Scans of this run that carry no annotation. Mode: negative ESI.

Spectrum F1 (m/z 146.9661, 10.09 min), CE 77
m/z (Th)	rel. int.
61.989	100
45.994	4

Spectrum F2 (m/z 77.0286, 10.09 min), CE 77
m/z (Th)	rel. int.
77.029	100
75.391	11

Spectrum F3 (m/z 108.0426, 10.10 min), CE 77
m/z (Th)	rel. int.
77.029	100
108.043	49
42.761	3

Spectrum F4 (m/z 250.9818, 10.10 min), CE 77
m/z (Th)	rel. int.
112.941	100
77.834	94
53.292	89
65.591	87
51.545	83

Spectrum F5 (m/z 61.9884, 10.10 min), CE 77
m/z (Th)	rel. int.
61.988	100
45.994	7

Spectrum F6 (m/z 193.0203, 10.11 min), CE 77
m/z (Th)	rel. int.
61.988	100
108.042	12
77.029	3
107.992	3
59.014	3
149.992	3

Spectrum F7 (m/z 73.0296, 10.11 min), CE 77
m/z (Th)	rel. int.
73.030	100

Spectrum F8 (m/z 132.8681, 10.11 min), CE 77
m/z (Th)	rel. int.
132.868	100
88.415	4
56.430	3
52.966	3

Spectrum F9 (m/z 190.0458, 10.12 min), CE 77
m/z (Th)	rel. int.
108.043	100
77.029	29
122.239	7
182.627	6
76.835	6
56.634	6
95.338	5
44.593	5

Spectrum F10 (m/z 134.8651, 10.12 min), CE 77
m/z (Th)	rel. int.
134.866	100
42.645	4
94.383	4
55.910	4
48.240	3

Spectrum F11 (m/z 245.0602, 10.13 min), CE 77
m/z (Th)	rel. int.
160.083	100
61.988	54
129.037	12
52.011	11
113.860	10

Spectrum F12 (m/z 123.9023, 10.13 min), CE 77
m/z (Th)	rel. int.
123.902	100
48.986	8
96.201	7
60.869	6
112.767	6
51.322	6

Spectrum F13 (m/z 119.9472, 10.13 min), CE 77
m/z (Th)	rel. int.
61.989	100
63.587	9
49.932	8
44.089	8
45.827	8
46.115	7
85.700	7

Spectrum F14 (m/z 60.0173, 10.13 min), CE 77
m/z (Th)	rel. int.
60.017	100
59.014	1

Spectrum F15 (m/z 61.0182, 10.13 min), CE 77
m/z (Th)	rel. int.
61.018	100
55.983	1
52.917	1

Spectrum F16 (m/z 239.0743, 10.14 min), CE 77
m/z (Th)	rel. int.
108.043	100
77.029	26
94.942	5
118.131	4

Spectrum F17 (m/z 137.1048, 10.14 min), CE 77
m/z (Th)	rel. int.
137.105	100
95.415	15
92.524	11
57.174	11
46.802	10

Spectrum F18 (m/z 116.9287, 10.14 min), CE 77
m/z (Th)	rel. int.
116.929	100
99.926	33
74.353	7
46.205	7
61.166	7
95.248	7
71.358	7
42.412	6
76.714	6
53.028	6

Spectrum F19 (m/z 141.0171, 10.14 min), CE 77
m/z (Th)	rel. int.
59.014	100

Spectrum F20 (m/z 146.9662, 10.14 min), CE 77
m/z (Th)	rel. int.
61.989	100
45.994	4

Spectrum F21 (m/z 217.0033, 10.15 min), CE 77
m/z (Th)	rel. int.
59.014	100
174.993	27
217.004	7
96.100	4

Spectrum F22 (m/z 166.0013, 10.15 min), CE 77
m/z (Th)	rel. int.
108.043	100
77.029	32
53.806	13
45.170	12
69.879	12
52.349	11
163.386	11

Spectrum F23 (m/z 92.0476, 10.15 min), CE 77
m/z (Th)	rel. int.
92.048	100
65.015	34
43.901	15

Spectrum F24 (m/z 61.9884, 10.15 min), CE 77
m/z (Th)	rel. int.
61.988	100
45.994	6

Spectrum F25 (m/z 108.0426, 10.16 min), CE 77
m/z (Th)	rel. int.
77.029	100
108.043	43

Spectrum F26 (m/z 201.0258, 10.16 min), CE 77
m/z (Th)	rel. int.
59.014	100
157.036	5
201.026	5
58.982	2

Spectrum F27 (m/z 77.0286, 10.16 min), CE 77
m/z (Th)	rel. int.
77.029	100
40.613	4

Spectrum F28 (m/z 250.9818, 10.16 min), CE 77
m/z (Th)	rel. int.
224.978	100
136.874	95
54.001	82

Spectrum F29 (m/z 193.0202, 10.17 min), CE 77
m/z (Th)	rel. int.
61.988	100
108.043	13
45.994	4
77.029	3

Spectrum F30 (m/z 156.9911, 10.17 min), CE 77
m/z (Th)	rel. int.
59.014	100
48.018	6
99.011	5

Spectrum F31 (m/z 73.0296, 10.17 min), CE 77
m/z (Th)	rel. int.
73.030	100
51.531	7

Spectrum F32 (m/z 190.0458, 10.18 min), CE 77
m/z (Th)	rel. int.
108.043	100
77.029	27
120.588	3
48.235	3
83.147	3
94.745	3
101.642	3
50.585	2

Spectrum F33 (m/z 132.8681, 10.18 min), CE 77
m/z (Th)	rel. int.
132.868	100
66.125	4
78.566	3
63.088	3
66.438	3
61.264	3
89.462	3
61.185	3

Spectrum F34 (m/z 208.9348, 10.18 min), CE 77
m/z (Th)	rel. int.
61.989	100
117.685	79
133.602	79
171.349	75
131.337	75
133.966	73
59.551	71
95.736	71
56.634	66

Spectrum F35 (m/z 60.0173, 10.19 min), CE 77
m/z (Th)	rel. int.
60.017	100

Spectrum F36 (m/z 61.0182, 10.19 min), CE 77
m/z (Th)	rel. int.
61.018	100

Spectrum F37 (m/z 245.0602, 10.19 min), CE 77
m/z (Th)	rel. int.
160.082	100
61.988	56
142.072	10
50.914	9
174.830	8
101.976	8

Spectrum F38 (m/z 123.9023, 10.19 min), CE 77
m/z (Th)	rel. int.
123.902	100
94.031	8
117.129	6
92.944	6

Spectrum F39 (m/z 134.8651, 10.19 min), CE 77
m/z (Th)	rel. int.
134.866	100
77.475	4
119.163	4
82.676	4
83.702	4
95.241	4
95.925	4
46.089	3

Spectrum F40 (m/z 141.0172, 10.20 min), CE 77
m/z (Th)	rel. int.
59.014	100

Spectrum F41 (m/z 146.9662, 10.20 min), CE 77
m/z (Th)	rel. int.
61.988	100
45.994	4

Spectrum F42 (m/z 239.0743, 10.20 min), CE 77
m/z (Th)	rel. int.
108.043	100
77.029	19
154.062	4
61.989	3
116.929	2

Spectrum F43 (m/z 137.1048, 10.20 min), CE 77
m/z (Th)	rel. int.
137.105	100
134.948	13

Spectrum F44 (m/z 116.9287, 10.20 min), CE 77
m/z (Th)	rel. int.
116.929	100
99.926	36
73.030	10
91.985	7

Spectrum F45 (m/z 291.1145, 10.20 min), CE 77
m/z (Th)	rel. int.
160.082	100
142.746	13
69.383	12
88.472	12

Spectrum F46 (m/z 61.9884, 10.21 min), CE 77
m/z (Th)	rel. int.
61.989	100
45.994	7

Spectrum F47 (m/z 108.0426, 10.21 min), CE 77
m/z (Th)	rel. int.
77.029	100
108.043	41

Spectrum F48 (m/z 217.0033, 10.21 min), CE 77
m/z (Th)	rel. int.
59.014	100
174.993	31
217.004	12
100.890	4

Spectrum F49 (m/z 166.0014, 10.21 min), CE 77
m/z (Th)	rel. int.
108.043	100
77.028	21
43.159	14
58.006	12
43.426	12
50.137	11
46.790	11

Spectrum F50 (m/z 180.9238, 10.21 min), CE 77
m/z (Th)	rel. int.
83.026	100
80.832	29
63.594	26
87.635	25
80.584	23

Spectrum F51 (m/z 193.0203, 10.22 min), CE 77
m/z (Th)	rel. int.
61.988	100
108.043	15
77.029	3
45.994	2
193.021	2

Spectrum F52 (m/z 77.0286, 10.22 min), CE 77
m/z (Th)	rel. int.
77.029	100
47.946	6
73.667	6
54.340	6
40.276	5
66.243	5

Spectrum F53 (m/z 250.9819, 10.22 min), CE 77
m/z (Th)	rel. int.
83.614	100
80.770	94
59.301	94
206.100	93
128.480	90
73.537	90
75.344	89
69.978	88
84.637	76

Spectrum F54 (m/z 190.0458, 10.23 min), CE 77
m/z (Th)	rel. int.
108.043	100
77.029	41
103.413	4
103.551	4
48.865	4

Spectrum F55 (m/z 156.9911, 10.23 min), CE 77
m/z (Th)	rel. int.
59.014	100
146.055	6
58.296	6

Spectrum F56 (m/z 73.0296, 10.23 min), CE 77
m/z (Th)	rel. int.
73.030	100
48.083	7

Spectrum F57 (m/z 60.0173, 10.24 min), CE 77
m/z (Th)	rel. int.
60.017	100

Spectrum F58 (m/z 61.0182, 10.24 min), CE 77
m/z (Th)	rel. int.
61.018	100
40.029	1
48.058	1

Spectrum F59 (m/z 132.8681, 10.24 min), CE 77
m/z (Th)	rel. int.
132.868	100
55.928	4
91.941	4

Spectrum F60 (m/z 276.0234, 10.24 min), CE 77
m/z (Th)	rel. int.
171.010	100
168.993	43
229.016	37
227.000	34

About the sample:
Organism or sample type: Escherichia coli
Instrument: Thermo Orbitrap Exploris 240
Sample: dose: 4x MIC; strain: clinical isolate; material: bacterial cell pellet; time: 4 h
Data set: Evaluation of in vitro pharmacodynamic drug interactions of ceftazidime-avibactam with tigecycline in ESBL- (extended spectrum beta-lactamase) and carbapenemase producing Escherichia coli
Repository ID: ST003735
